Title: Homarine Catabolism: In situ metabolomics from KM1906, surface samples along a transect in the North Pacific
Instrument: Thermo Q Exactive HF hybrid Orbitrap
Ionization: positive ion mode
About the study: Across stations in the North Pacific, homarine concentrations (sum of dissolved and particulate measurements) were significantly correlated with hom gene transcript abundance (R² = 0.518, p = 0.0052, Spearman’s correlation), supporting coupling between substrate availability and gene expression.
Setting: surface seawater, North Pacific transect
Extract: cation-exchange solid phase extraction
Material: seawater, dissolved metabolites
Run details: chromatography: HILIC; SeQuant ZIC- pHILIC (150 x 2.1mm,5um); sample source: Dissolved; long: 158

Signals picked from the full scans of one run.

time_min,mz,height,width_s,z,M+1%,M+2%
1.54,228.105,2.5e4,9,-,-,-
1.54,264.160,1.9e4,13,-,-,-
1.56,177.055,8.6e4,11,-,-,-
1.56,319.139,3.5e4,12,-,-,-
1.56,322.186,3.1e4,8,-,-,-
1.56,277.128,2.9e4,9,-,-,-
1.56,250.201,2.8e4,9,-,-,-
1.56,312.253,2.4e4,5,-,-,-
1.56,253.180,2.1e4,4,-,-,-
1.57,280.175,5.1e4,13,-,-,-
1.57,396.916,4.1e4,33,-,-,-
1.57,258.206,3.6e4,12,-,-,-
1.57,77.039,3.6e4,9,-,-,-
1.57,199.049,3.0e4,20,-,-,-
1.57,284.222,2.9e4,15,-,-,-
1.57,283.133,2.5e4,8,-,-,-
1.57,328.223,2.4e4,7,-,-,-
1.57,474.268,2.3e4,10,-,-,-
1.57,330.264,2.2e4,18,-,-,-
1.57,104.037,2.2e4,23,-,-,-
1.57,246.149,2.0e4,9,-,-,-
1.59,233.112,7.6e4,14,-,-,-
1.59,171.138,6.8e4,9,-,-,-
1.59,213.148,5.3e4,19,-,-,-
1.59,227.103,4.4e4,7,-,-,-
1.59,288.181,3.7e4,17,-,-,-
1.59,254.139,3.5e4,7,-,-,-
1.59,267.195,3.4e4,9,-,-,-
1.59,292.223,3.1e4,9,-,-,-
1.59,249.185,3.0e4,15,-,-,-
1.59,193.002,2.9e4,40,-,-,-
1.59,296.207,2.8e4,9,-,-,-
1.59,163.112,2.1e4,7,-,-,-
1.59,292.175,1.9e4,6,-,-,-
1.61,250.165,6.7e4,9,-,-,-
1.61,310.222,3.6e4,9,-,-,-
1.61,308.207,2.3e4,11,-,-,-
1.62,199.133,6.3e4,10,-,-,-
1.62,287.179,4.8e4,15,-,-,-
1.62,244.154,4.4e4,16,-,-,-
1.62,256.191,3.8e4,15,-,-,-
1.62,286.202,3.8e4,24,-,-,-
1.62,261.110,3.7e4,8,-,-,-
1.62,236.149,3.3e4,7,-,-,-
1.62,279.180,2.8e4,7,-,-,-
1.62,332.186,2.6e4,50,-,-,-
1.62,192.167,2.3e4,4,-,-,-
1.62,493.327,2.3e4,7,-,-,-
1.64,280.212,7.6e4,7,-,-,-
1.64,157.122,7.1e4,9,-,-,-
1.64,316.188,6.9e4,14,-,-,-
1.64,172.169,6.6e4,10,-,-,-
1.64,391.961,5.5e4,12,-,-,-
1.64,269.175,5.0e4,8,-,-,-
1.64,469.938,4.8e4,7,-,-,-
1.64,354.099,4.5e4,28,-,-,-
1.64,309.227,3.7e4,7,-,-,-
1.64,254.175,3.5e4,6,-,-,-
1.64,277.098,3.2e4,13,-,-,-
1.64,266.160,3.0e4,11,-,-,-
1.64,189.149,2.9e4,12,-,-,-
1.64,316.212,2.9e4,16,-,-,-
1.64,255.116,2.8e4,9,-,-,-
1.64,233.175,2.8e4,10,-,-,-
1.64,192.123,2.7e4,6,-,-,-
1.64,213.113,2.6e4,6,-,-,-
1.64,223.169,2.6e4,14,-,-,-
1.64,182.027,2.1e4,15,-,-,-
1.65,221.138,8.4e4,8,-,-,-
1.65,313.996,7.9e4,12,-,-,-
1.65,261.121,7.9e4,24,-,-,-
1.65,165.091,7.4e4,19,-,-,-
1.65,266.196,7.1e4,6,-,-,-
1.65,225.148,7.0e4,15,-,-,-
1.65,216.159,6.9e4,13,-,-,-
1.65,197.154,4.6e4,17,-,-,-
1.65,314.233,4.3e4,14,-,-,-
1.65,221.154,3.5e4,12,-,-,-
1.65,274.165,2.7e4,9,-,-,-
1.65,475.298,2.6e4,9,-,-,-
1.65,179.143,2.5e4,9,-,-,-
1.65,397.141,2.5e4,7,-,-,-
1.65,282.170,2.3e4,8,-,-,-
1.67,177.149,7.9e4,7,-,-,-
1.67,109.065,7.9e4,31,-,-,-
1.67,230.140,7.1e4,132,-,-,-
1.67,211.133,6.6e4,12,-,-,-
1.67,236.072,5.6e4,19,-,-,-
1.67,268.212,4.8e4,10,-,-,-
1.67,237.091,4.1e4,4,-,-,-
1.67,277.141,4.0e4,5,-,-,-
1.67,281.117,3.8e4,6,-,-,-
1.67,240.181,3.6e4,4,-,-,-
1.67,360.181,2.8e4,16,-,-,-
1.67,270.170,2.3e4,6,-,-,-
1.67,168.110,2.3e4,5,-,-,-
1.68,170.027,8.5e4,14,-,-,-
1.68,111.044,6.8e4,11,-,-,-
1.68,362.170,6.6e4,8,-,-,-
1.68,296.243,6.4e4,7,-,-,-
1.68,183.138,6.1e4,14,-,-,-
1.68,250.051,5.9e4,10,-,-,-
1.68,155.070,5.7e4,11,-,-,-
1.68,335.978,5.3e4,14,-,-,-
1.68,258.170,4.1e4,18,-,-,-
1.68,206.140,3.7e4,14,-,-,-
1.68,160.023,3.7e4,12,-,-,-
1.68,363.174,3.4e4,4,-,-,-
1.68,178.986,3.1e4,8,-,-,-
1.68,214.180,2.8e4,5,-,-,-
1.68,138.066,2.7e4,8,-,-,-
1.68,237.185,2.6e4,14,-,-,-
1.68,149.133,2.4e4,8,-,-,-
1.70,233.078,7.4e4,7,-,-,-
1.70,91.042,7.3e4,15,-,-,-
1.70,129.091,4.9e4,19,-,-,-
1.70,227.164,4.6e4,23,-,-,-
1.70,255.102,4.4e4,5,-,-,-
1.70,187.096,3.8e4,8,-,-,-
1.70,302.233,2.8e4,8,-,-,-
1.70,107.967,2.7e4,23,-,-,-
1.70,316.248,2.6e4,5,-,-,-
1.71,177.112,6.4e4,8,-,-,-
1.71,77.039,6.2e4,12,-,-,-
1.71,178.123,6.0e4,13,-,-,-
1.71,181.105,5.7e4,10,-,-,-
1.71,147.102,4.6e4,7,-,-,-
1.71,99.081,3.9e4,23,-,-,-
1.71,157.170,3.8e4,16,-,-,-
1.71,179.107,3.7e4,11,-,-,-
1.71,175.075,3.0e4,7,-,-,-
1.71,177.091,2.3e4,7,-,-,-
1.73,173.165,4.5e4,7,-,-,-
1.73,192.102,4.4e4,8,-,-,-
1.73,188.107,4.3e4,10,-,-,-
1.73,99.045,4.0e4,15,-,-,-
1.73,237.148,3.2e4,16,-,-,-
1.73,276.181,2.9e4,11,-,-,-
1.74,145.122,7.9e4,8,-,-,-
1.74,131.107,7.3e4,17,-,-,-
1.74,182.081,6.0e4,6,-,-,-
1.74,197.117,5.5e4,18,-,-,-
1.74,708.512,4.6e4,28,-,-,-
1.74,178.086,4.0e4,9,-,-,-
1.74,123.044,3.8e4,9,-,-,-
1.74,135.081,3.8e4,30,-,-,-
1.74,157.086,3.3e4,12,-,-,-
1.74,72.045,3.0e4,6,-,-,-
1.76,252.067,6.5e4,8,-,-,-
1.76,251.128,6.1e4,6,-,-,-
1.76,232.191,5.3e4,10,-,-,-
1.76,136.112,5.3e4,18,-,-,-
1.76,143.126,5.2e4,16,-,-,-
1.76,260.186,4.4e4,31,-,-,-
1.76,153.127,4.1e4,25,-,-,-
1.76,151.075,4.0e4,12,-,-,-
1.76,216.123,3.9e4,19,-,-,-
1.76,84.058,3.7e4,14,-,-,-
1.76,193.123,3.7e4,13,-,-,-
1.76,127.112,3.6e4,30,-,-,-
1.76,268.154,3.2e4,7,-,-,-
1.76,235.170,2.9e4,7,-,-,-
1.76,264.160,2.4e4,9,-,-,-
1.78,145.134,8.0e4,7,-,-,-
1.78,130.123,7.8e4,7,-,-,-
1.78,237.170,7.3e4,8,-,-,-
1.78,226.199,7.1e4,13,-,-,-
1.78,254.223,6.8e4,10,-,-,-
1.78,218.139,6.6e4,13,-,-,-
1.78,354.312,4.7e4,5,-,-,-
1.78,229.202,4.3e4,7,-,-,-
1.78,290.196,4.2e4,20,-,-,-
1.78,135.117,3.8e4,25,-,-,-
1.78,170.154,3.8e4,23,-,-,-
1.78,81.071,3.6e4,41,-,-,-
1.78,207.018,3.6e4,26,-,-,-
1.79,186.149,7.1e4,22,-,-,-
1.79,105.045,4.6e4,37,-,-,-
1.79,384.359,4.5e4,28,-,-,-
1.79,148.112,4.0e4,19,-,-,-
1.79,133.101,3.7e4,37,-,-,-
1.79,286.213,3.6e4,8,-,-,-
1.79,134.097,3.5e4,20,-,-,-
1.79,183.149,3.0e4,29,-,-,-
1.79,167.143,2.9e4,19,-,-,-
1.79,288.290,2.8e4,28,-,-,-
1.79,114.105,2.8e4,6,-,-,-
1.81,300.169,6.5e4,10,-,-,-
1.81,93.070,6.0e4,21,-,-,-
1.81,227.510,5.1e4,13,-,-,-
1.81,381.348,4.9e4,6,-,-,-
1.81,239.212,3.8e4,7,-,-,-
1.81,177.127,3.8e4,23,-,-,-
1.81,222.149,3.5e4,8,-,-,-
1.81,218.175,3.4e4,8,-,-,-
1.81,217.191,3.1e4,7,-,-,-
1.81,137.107,2.3e4,9,-,-,-
1.82,181.086,4.8e4,20,-,-,-
1.82,184.818,4.8e4,10,-,-,-
1.82,221.074,4.8e4,9,-,-,-
